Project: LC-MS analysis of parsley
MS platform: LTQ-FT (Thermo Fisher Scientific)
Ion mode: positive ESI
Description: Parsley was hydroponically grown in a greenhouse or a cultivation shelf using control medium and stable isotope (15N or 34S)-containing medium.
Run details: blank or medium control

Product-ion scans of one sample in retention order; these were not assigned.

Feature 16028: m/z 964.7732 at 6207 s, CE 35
strong (>30%): 946.8437 945.7443 917.6944 914.9370 684.5554 922.1296 301.2797
medium (5-30%): 711.5843 889.9964 887.9368 694.5817 662.7243 718.7697 841.8448 904.2868 391.0579 919.6073 642.9919 861.8284 625.7403 700.6310 727.9724

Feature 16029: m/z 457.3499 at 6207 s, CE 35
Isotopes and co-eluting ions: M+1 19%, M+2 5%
strong (>30%): 261.1106
medium (5-30%): 439.1425 262.2630 315.2687 207.0627 411.2261 331.2287
weak (<5%): 440.3524 421.2505

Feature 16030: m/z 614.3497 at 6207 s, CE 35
strong (>30%): 595.5916 596.5204 567.5066
medium (5-30%): 568.5193 509.5880 553.5359 569.5550 577.4073 335.3245 283.3151 525.4916 582.2839 541.0014 597.3038 277.3139 532.2545 415.1636 555.4930 457.2547 551.5126 331.3154 537.6008

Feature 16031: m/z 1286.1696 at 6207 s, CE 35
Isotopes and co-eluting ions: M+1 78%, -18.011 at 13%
strong (>30%): 1286.1783
medium (5-30%): 1205.7003 1005.9401 1242.1681 913.0997 1044.3002 988.2275 878.3341 727.0052 821.9764 968.7178 1246.1790 1266.4827 1105.9150 1064.2124 922.9124 1240.5271 932.6696 1267.1257
weak (<5%): 860.0693 719.7512 937.8154

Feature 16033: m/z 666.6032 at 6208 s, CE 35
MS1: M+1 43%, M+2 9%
strong (>30%): 648.1080 610.2907 648.7813 650.0259
medium (5-30%): 620.3815 639.5675 549.3555 324.2874 554.6759 653.0815 605.0493 508.5522 289.6827 396.7039 480.6887 547.5917 476.3906 609.4825 608.3655 553.2498 585.8523 526.3370

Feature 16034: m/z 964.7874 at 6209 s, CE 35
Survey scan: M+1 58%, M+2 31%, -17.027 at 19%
strong (>30%): 947.2167 683.4902 946.1437 918.5040 644.1011 681.6573 889.9247 625.6476 907.0070 834.7068 626.4429 767.3124 618.4745
medium (5-30%): 896.8192 491.3359 752.3938 651.3188 932.8472 300.7628 661.6702 947.9517 551.4633

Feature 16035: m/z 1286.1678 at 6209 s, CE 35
strong (>30%): 833.1497 624.5742 627.4435 735.5573 1003.7512 1213.0829 1098.5293 1240.8745 894.8361 1179.0649 858.8861 1268.9646 1028.0513 1244.7349 776.7776 978.0465 1200.1787
medium (5-30%): 1033.2107 1013.5408 1229.1494 1239.3037 1035.1417

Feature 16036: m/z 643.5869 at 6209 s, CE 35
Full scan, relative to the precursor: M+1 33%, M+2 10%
strong (>30%): 626.5687 625.7557 627.5140
medium (5-30%): 585.7231 327.3710 601.6916 597.5859 586.6933 570.3942 483.8313 459.3904 336.3604 392.4169 558.9672 595.4096 594.5156 467.5089 523.2134 551.7515 577.3598 557.3895 312.3024

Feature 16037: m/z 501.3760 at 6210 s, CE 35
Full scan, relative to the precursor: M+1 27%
strong (>30%): 305.2261
medium (5-30%): 483.4928 306.2627 482.4307 443.2478 441.1733 457.6989 319.2120
weak (<5%): 211.0316 438.3847 437.2482 433.9603

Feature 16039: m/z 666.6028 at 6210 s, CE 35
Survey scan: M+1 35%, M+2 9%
strong (>30%): 647.7785 648.7324 610.3670
medium (5-30%): 606.7277 649.3535 621.3898 311.3195 622.8678 548.6949 604.4342 594.4494 553.5540 377.3815 612.7310 498.4190 577.5673 465.5174 591.6653 520.4330 609.5662 493.2979 324.3655

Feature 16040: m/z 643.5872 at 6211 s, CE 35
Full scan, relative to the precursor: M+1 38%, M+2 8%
strong (>30%): 626.5640 627.5882 625.6669
medium (5-30%): 585.7000 555.5959 599.6772 608.4267 327.2181 600.7499 587.5660 584.1424 459.2109 597.6121 612.6081 576.4985 542.9080 616.7454 335.3157 308.6870 586.7910 377.3982 470.4659

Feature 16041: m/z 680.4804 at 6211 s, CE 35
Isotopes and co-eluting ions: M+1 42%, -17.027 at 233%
strong (>30%): 661.7606 662.6765
medium (5-30%): 621.5961 670.7917 367.7352 413.4595 592.3978 590.6638 347.8130 452.9438 606.5176 561.8199 535.3127 620.7670 622.4543 635.2587 663.7986 505.2562 616.5643 519.5910 466.6857 633.6224

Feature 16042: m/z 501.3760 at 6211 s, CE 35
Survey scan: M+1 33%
strong (>30%): 305.2049
medium (5-30%): 483.5179 482.4808 441.3719

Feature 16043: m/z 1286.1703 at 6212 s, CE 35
strong (>30%): 941.9052 552.5245 1034.5723 1259.7853 743.7245 928.1656 1154.1675 650.4901 1073.7119 999.9379 1270.0548 947.8973 405.2537 1269.4170 1242.1694 903.3195 1187.4636 1005.8292
medium (5-30%): 918.2415 1182.8782 1228.6797 607.6218

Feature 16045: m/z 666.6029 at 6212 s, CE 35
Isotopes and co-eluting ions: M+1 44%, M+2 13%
strong (>30%): 648.5374 609.4788 324.1852
medium (5-30%): 610.3463 647.6974 649.4575 625.1586 549.7454 474.3563 553.5516 381.1909 621.1177 622.5220 573.3887 590.3235 253.8915 312.3109 249.1224 630.5106 491.8428 592.6589 493.4582

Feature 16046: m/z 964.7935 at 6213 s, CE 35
strong (>30%): 625.5666 946.1188 947.3162 683.5508 642.5193 896.9059 643.4266 446.9154 890.8896
medium (5-30%): 724.5529 727.7223 914.6318 890.0425 948.2252 758.7627 905.5593 802.3992 709.8094 540.6171 904.4809 882.8934 666.1653

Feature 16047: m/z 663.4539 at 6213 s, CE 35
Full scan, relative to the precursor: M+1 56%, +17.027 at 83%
strong (>30%): 607.4132 551.3102
medium (5-30%): 645.5005 644.6318

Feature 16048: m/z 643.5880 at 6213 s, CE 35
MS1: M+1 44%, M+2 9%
strong (>30%): 626.3268 627.4003 625.5640 585.6998 608.6797 586.7117 599.3748 327.3234
medium (5-30%): 598.4554 597.6804 416.3024 581.3692 555.4818 583.7292 357.0544 515.5699 522.8480 594.7440 614.0754 455.0421 365.2055 612.2928

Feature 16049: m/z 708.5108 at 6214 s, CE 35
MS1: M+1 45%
strong (>30%): 663.4731 691.0130 689.4895 649.6097 478.5636
medium (5-30%): 676.6005 620.5196 453.2946 662.4497 455.8233 665.3647 389.7374 646.6482 387.2325 451.6931 661.5406 539.4955 354.1609 479.8441 365.2503 645.7742 651.2953

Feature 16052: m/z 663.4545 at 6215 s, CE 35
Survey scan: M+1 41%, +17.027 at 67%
strong (>30%): 607.3376 551.3968
medium (5-30%): 495.3205
weak (<5%): 644.6263

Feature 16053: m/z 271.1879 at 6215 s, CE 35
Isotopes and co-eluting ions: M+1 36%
strong (>30%): 253.1455
medium (5-30%): 197.0826 213.0998 254.2366 214.0624 228.2315 211.1817 225.0641 215.1913 201.2228 182.9583 161.0706 157.1044 236.9093 158.0040 79.0256 177.1673 175.1159 192.9153 227.1460 163.1740 145.1893

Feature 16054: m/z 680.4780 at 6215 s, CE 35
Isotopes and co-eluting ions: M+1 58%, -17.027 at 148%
strong (>30%): 662.7174 661.9155
medium (5-30%): 620.0639 605.5181 399.3182 652.4916 506.8166 643.3919 621.7411 387.3234 508.2614 434.4566 524.9412 639.2294 505.6524 622.8730 583.5778 648.6589 591.7294 333.3905 602.7767 608.5268

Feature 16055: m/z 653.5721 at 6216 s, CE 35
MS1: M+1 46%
strong (>30%): 635.6732 634.7468 383.2285 607.3843
medium (5-30%): 603.3836 401.3741 621.1441 533.6165 593.6299 215.1109 579.4399 323.2650 333.2247 407.1086 636.5021 371.0895 201.0222 369.2379 608.4083 313.2927 349.3033 355.2266

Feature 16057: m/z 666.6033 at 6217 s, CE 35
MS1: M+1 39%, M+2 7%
strong (>30%): 649.4577 465.3296 650.0649 607.4961
medium (5-30%): 648.5633 609.2639 507.3252 621.7202 650.6782 521.6065 509.5549 605.7512 555.5909 640.8649 635.7621 479.3455 596.6868 357.0840 624.2755 469.4665 580.8320 626.8878

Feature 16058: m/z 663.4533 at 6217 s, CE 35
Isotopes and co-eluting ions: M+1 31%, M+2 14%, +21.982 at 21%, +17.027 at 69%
strong (>30%): 607.3423 551.2994
medium (5-30%): 495.3314
weak (<5%): 645.8449 645.0263

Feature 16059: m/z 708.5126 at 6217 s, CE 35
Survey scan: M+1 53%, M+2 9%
strong (>30%): 689.7814 690.7043 505.3028 691.7093 663.1331 650.7022 562.4986
medium (5-30%): 538.8046 587.6767 622.8258 674.4101 442.2310 386.9360 595.6713 456.5529 652.9979 680.9240 554.4865 652.1480 419.2830 548.6179 534.6219

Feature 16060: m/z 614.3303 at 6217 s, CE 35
strong (>30%): 595.5814 596.4928 567.5270
medium (5-30%): 569.6396 525.5005 307.2979 557.1077 568.5443 594.9669 370.9207 550.2580 555.6456 509.6083 425.3929 539.5594 265.3328 415.1470 481.2625 467.3967 597.4031 579.1995 267.2866

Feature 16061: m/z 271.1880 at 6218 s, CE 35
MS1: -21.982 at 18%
strong (>30%): 253.2773
medium (5-30%): 197.0969 213.0853 157.9870 211.0235 254.1892 123.0140 236.1783 229.2452 230.1339 243.2827 179.0372 215.1275 226.1234 111.0669 217.0089 209.1342 165.1588 132.8942 131.1038 145.0611 220.1455

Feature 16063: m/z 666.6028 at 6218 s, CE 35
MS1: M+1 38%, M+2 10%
strong (>30%): 649.5702
medium (5-30%): 648.9008 311.3879 607.4753 650.6382 639.5421 549.3930 611.6268 479.3295 555.4141 336.3168 552.7346 433.1823 337.1348 623.5177 368.3022 625.4476 631.7086 605.7595 637.2701 654.7018 453.3041

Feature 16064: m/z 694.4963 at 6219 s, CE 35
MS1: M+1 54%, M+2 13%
strong (>30%): 675.6230 676.8361 636.1127
medium (5-30%): 667.2256 553.0048 416.6551 505.3851 489.4596 639.2144 521.4727 495.7171 611.9200 506.7562 407.3367 650.0380 232.9530 651.7849 661.2129 503.5742 639.9680 460.2712 582.4578

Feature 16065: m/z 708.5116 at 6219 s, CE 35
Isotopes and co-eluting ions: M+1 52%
strong (>30%): 690.6226 662.6005 691.5062 689.5120 663.6349 637.0219 433.7751 443.7280 505.6089 531.4294
medium (5-30%): 647.7994 590.5911 650.7256 621.5168 455.3586 626.2703 464.3936 672.5168 677.4271 604.6403 398.0553 692.2116

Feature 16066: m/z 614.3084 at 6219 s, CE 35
strong (>30%): 595.4763 567.5761 596.4236 568.5735 553.4282
medium (5-30%): 555.5121 582.1944 564.6488 557.6478 578.4240 441.2805 563.8655 597.3537 427.3472 577.5239 277.3009 569.5543 325.2587 353.3032 539.4844 295.1638 511.4654

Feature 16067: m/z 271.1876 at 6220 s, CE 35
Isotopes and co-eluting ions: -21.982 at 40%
strong (>30%): 253.1805
medium (5-30%): 229.2064 196.9798 175.1260 164.9426 137.0638 254.1926 243.1889 158.0782 225.8887 213.2571 225.1954 250.9655 157.0393 146.9262 214.9611 181.1843 158.9734 90.9487 242.0939
weak (<5%): 183.8818 167.0492

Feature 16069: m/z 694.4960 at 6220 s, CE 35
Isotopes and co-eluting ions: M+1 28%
strong (>30%): 676.5137 675.6114 505.4065 677.4517 663.0900
medium (5-30%): 605.8012 506.3029 379.3327 437.4123 635.4720 363.3929 361.1335 463.3193 461.5114 465.4427 622.6423 561.5102 684.9484 447.7668 492.5511 520.6415 644.5316

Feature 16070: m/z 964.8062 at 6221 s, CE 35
strong (>30%): 625.3326 946.6333 774.9561 904.9627 920.2173 647.4554 683.6822 904.1735 804.1034 829.3080 890.0157
medium (5-30%): 892.7991 905.7044 633.6192 911.1902 875.7820 863.1511 429.4656 681.9641 933.5007 948.5784 416.4552

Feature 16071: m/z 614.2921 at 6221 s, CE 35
strong (>30%): 595.4497 567.5797 596.4331 568.5605
medium (5-30%): 557.5477 546.4218 509.4357 277.2476 569.5599 308.9899 554.6258 483.4008 597.5776 553.1413 337.1789 564.3752 397.4564 283.0710 295.2608 311.2279 525.3288 572.3459

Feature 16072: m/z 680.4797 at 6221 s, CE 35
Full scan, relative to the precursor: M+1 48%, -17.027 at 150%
strong (>30%): 661.7590 662.6338 624.4169
medium (5-30%): 621.6174 539.5153 605.7559 564.7832 648.5245 663.5568 534.9158 605.0151 511.4368 639.5850 619.7890 467.1603 602.4230 339.3784 583.7402 566.4758 485.4514 394.2474 550.6318

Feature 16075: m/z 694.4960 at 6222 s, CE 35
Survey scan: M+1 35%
strong (>30%): 675.5550 676.7346 417.0734 492.6846 547.5488
medium (5-30%): 437.4920 635.1336 658.4113 622.6080 308.1551 644.6815 517.4698 549.5591 520.3768 665.9728 505.3218 435.1948 526.8820 619.5895 632.2846 604.5617 495.7188

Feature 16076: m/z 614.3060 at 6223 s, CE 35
strong (>30%): 595.5039 567.6015 596.4130 597.3184
medium (5-30%): 555.3692 553.4489 307.3790 568.4222 582.0987 564.3603 483.1785 409.4734 546.6086 365.1611 367.3922 525.4967 550.5286 425.3871 524.8613 554.4081 481.5254 393.1970

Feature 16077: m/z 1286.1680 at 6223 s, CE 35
strong (>30%): 1268.3895 1266.7797 840.9462 889.7314 549.4941 1212.1887 797.6929 1090.1490 1131.8356 700.1387 1031.9087 916.7415 863.1002 916.0499 920.0000 1226.1315 1097.4011 1111.7163 1270.5966 901.8505 1091.0488 1225.3192

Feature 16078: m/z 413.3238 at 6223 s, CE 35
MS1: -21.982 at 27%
strong (>30%): 395.3292 217.0937
medium (5-30%): 325.3335 394.3304 381.3552 339.3839 367.2820 353.2799 369.1779 371.4362 355.3042 223.1713 319.3215 311.1102 265.2421 313.3127 396.3091 385.4555 295.2485 269.3296 195.1067 301.2840

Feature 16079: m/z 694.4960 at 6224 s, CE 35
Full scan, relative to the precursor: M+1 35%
strong (>30%): 495.3597 676.7714 677.5223 423.2161 549.6082 369.1977 663.5478 634.7021
medium (5-30%): 659.6068 399.2726 635.5263 279.1894 668.7696 439.5180 548.8331 649.7714 553.6896 631.6241 295.3259 550.9279 265.1034 678.4008

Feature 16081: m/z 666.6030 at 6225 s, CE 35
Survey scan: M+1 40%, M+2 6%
strong (>30%): 650.2203 623.6097 651.7520 650.8364 626.7549 458.2753
medium (5-30%): 644.2992 641.7967 360.8315 580.4940 643.2470 636.4319 526.4184 613.2596 598.9819 597.4500 338.7964 608.7328 622.6747 465.1307 599.6467 555.5892

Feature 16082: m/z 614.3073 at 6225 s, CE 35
strong (>30%): 595.5200 567.5885 596.6320 553.4732
medium (5-30%): 509.5504 568.5939 564.2202 307.2966 555.4968 441.4053 331.3131 538.8005 337.1536 597.4910 539.7767 525.4026 529.5301 573.5657 371.8657 341.2664 479.0827 483.2812

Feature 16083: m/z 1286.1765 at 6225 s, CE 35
strong (>30%): 1268.2007 1241.9656 721.7689 987.8672 1267.2183 847.8135
medium (5-30%): 1086.0070 1070.8196 951.4984 1247.7207 972.8125 865.9242 1270.5366 846.6582 1238.4365 1239.8135 1189.1470 1068.0057 1015.8464 627.7574 1119.6938 458.8296

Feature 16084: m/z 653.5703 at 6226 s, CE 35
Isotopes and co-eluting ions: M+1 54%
strong (>30%): 635.6269 634.6644 383.3705
medium (5-30%): 621.3259 401.1854 607.0676 389.4150 313.1041 406.7211 608.3467 579.1480 620.4825 323.3323 603.7853 309.3398 407.3759 593.4434 369.3655 617.5518 636.5818 585.4579 205.0055

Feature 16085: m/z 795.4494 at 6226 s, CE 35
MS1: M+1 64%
strong (>30%): 749.5995 495.4107 469.4039 549.5208 523.4418
medium (5-30%): 423.3256 613.3648 477.3493 695.6893 776.8013 295.3468
weak (<5%): 777.7956

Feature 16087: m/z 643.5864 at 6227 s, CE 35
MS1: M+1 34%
strong (>30%): 625.5139 583.4087
medium (5-30%): 624.7755 585.5653 599.6225 415.2726 611.7136 598.5842 626.6486 283.1449 565.5256 597.4937 593.6306 596.5908 575.6255 554.9373 459.3209 377.2828 569.7279 313.3311 555.6678 497.5096

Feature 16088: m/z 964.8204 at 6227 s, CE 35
strong (>30%): 946.9238 946.0240 904.9694 777.7556 919.8286
medium (5-30%): 761.8217 917.9652 683.6302 905.8716 772.0363 498.5705 626.0612 720.0037 947.6802 876.5074 899.3946 901.4990 886.6880 792.7468 708.5816 746.2939 944.2458

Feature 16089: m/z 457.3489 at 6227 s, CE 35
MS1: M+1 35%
strong (>30%): 261.2272 439.4547
medium (5-30%): 315.1438 331.0106 369.2509 207.1161 425.1985 438.6879 426.1559 325.2934 397.2296 407.4066 440.2481 399.4000 253.2264 203.7843 410.9607 385.2480 262.1891 413.4558 412.2992 301.2502

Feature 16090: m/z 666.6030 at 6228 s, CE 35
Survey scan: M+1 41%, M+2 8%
strong (>30%): 650.6249 623.6022
medium (5-30%): 466.5176 632.8125 651.6819 649.6902 418.9703 557.5880 545.6341 626.5446 611.8523 608.5594 638.8871 565.4163 369.4047 640.6626 641.8305 349.3601 453.3991 494.4172 356.4006 594.3920

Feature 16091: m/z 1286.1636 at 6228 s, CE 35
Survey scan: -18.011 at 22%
strong (>30%): 1268.1533
medium (5-30%): 1053.3323 1015.2832 498.6057 1239.7300 1210.1084 1159.5897 1001.8265 1007.9991 1268.7910 1096.1453 933.4149 693.7783 1117.1521 1142.0526 1144.9277 1141.1257 654.7117 1258.0305 1069.9193 1004.7391 1098.3674

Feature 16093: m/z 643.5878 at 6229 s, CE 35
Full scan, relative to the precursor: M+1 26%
strong (>30%): 625.5763 626.4675 596.8599
medium (5-30%): 593.5540 585.5775 624.5467 335.3942 612.4322 597.7115 584.5171 312.3035 541.4878 611.4135 323.2933 513.4666 441.5094 583.3247 579.7541 525.4203 561.0443 598.5943 527.2299

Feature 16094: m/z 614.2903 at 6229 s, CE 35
strong (>30%): 595.4847 567.7068 596.3914 553.5706
medium (5-30%): 569.4190 307.3423 581.6260 551.4213 564.3713 425.4538 568.5859 597.4183 577.2960 539.3809 525.3969 325.2175 507.9822 509.4203 537.3558 552.6102 465.3279 253.3015

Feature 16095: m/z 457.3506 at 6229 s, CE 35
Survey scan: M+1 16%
strong (>30%): 261.1329 439.3277
medium (5-30%): 315.1427 425.4226 207.1285 438.4268 407.3955 385.2192 411.4915 399.2956 295.2756 325.3787 369.1378 440.5071 429.3937 413.0900 367.4105 401.4257 262.0747 383.3955 388.9604 345.2473

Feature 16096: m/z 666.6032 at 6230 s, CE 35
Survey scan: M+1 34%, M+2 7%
strong (>30%): 650.8017 623.5382 622.6077 649.6342 625.5062 311.3713 633.3129
medium (5-30%): 557.5748 612.2078 391.1151 624.5987 566.7116 416.4499 225.1266 538.4850 441.2050 312.1354 308.3439 476.4642 553.4555 387.3925 565.8888

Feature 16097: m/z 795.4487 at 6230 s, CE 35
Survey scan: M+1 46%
strong (>30%): 749.6862 495.4684 469.3240 549.3989
medium (5-30%): 523.4610 749.0344 613.6453 423.1378 695.5251 477.4499
weak (<5%): 295.2516 776.8367

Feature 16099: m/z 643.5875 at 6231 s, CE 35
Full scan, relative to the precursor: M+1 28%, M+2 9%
strong (>30%): 625.5042 585.4493
medium (5-30%): 624.6545 597.4792 335.3668 583.6608 596.7419 569.4673 511.3632 607.6036 415.2892 331.2906 599.4368 397.2562 580.3328 565.0726 312.3481 288.1866 575.4253 483.3054 375.2060 287.0935

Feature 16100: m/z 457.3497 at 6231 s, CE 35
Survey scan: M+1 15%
strong (>30%): 261.1861
medium (5-30%): 439.3630 315.1830 262.1357 438.4408 411.2903 207.0844 369.1738 407.4548 325.0909 269.2272 429.4182 253.0900 345.1600 267.1523 371.3871
weak (<5%): 355.2941 317.1913 415.7163 313.2446 239.3020 408.3118

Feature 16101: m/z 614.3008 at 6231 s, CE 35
strong (>30%): 567.6132 595.5500 596.6035 564.4831 553.5104 555.0210
medium (5-30%): 581.6097 539.5107 525.4457 557.4628 577.3726 568.6258 371.2297 582.6960 597.4971 414.7790 441.2374 465.5315 425.4141 409.1434 493.2032 571.6152

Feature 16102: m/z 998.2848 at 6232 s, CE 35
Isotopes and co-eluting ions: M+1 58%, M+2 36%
strong (>30%): 951.8859 979.9038 938.0077
medium (5-30%): 745.3665 700.6825 653.7504 939.9100 677.7394 953.7261 657.9042 781.7987 724.5899 935.6572 867.7457 962.2706 655.4341 716.5985 785.9529 879.8499 714.7853 936.8779 750.7798

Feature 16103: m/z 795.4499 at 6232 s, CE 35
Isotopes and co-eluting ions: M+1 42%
strong (>30%): 749.4775 495.4919 469.2739 549.4559
medium (5-30%): 523.4057 423.3621 613.5387 777.5770
weak (<5%): 695.6691 477.4183 614.4528

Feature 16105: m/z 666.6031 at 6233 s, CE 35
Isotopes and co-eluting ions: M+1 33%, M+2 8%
strong (>30%): 648.7620 610.3526 647.7408 608.8531
medium (5-30%): 636.3870 324.3624 609.6871 649.6159 597.8306 560.5873 451.4123 498.5765 510.6559 335.3019 311.3145 620.5012 390.8195 606.6081 373.1146 529.6191 476.4253 554.2933
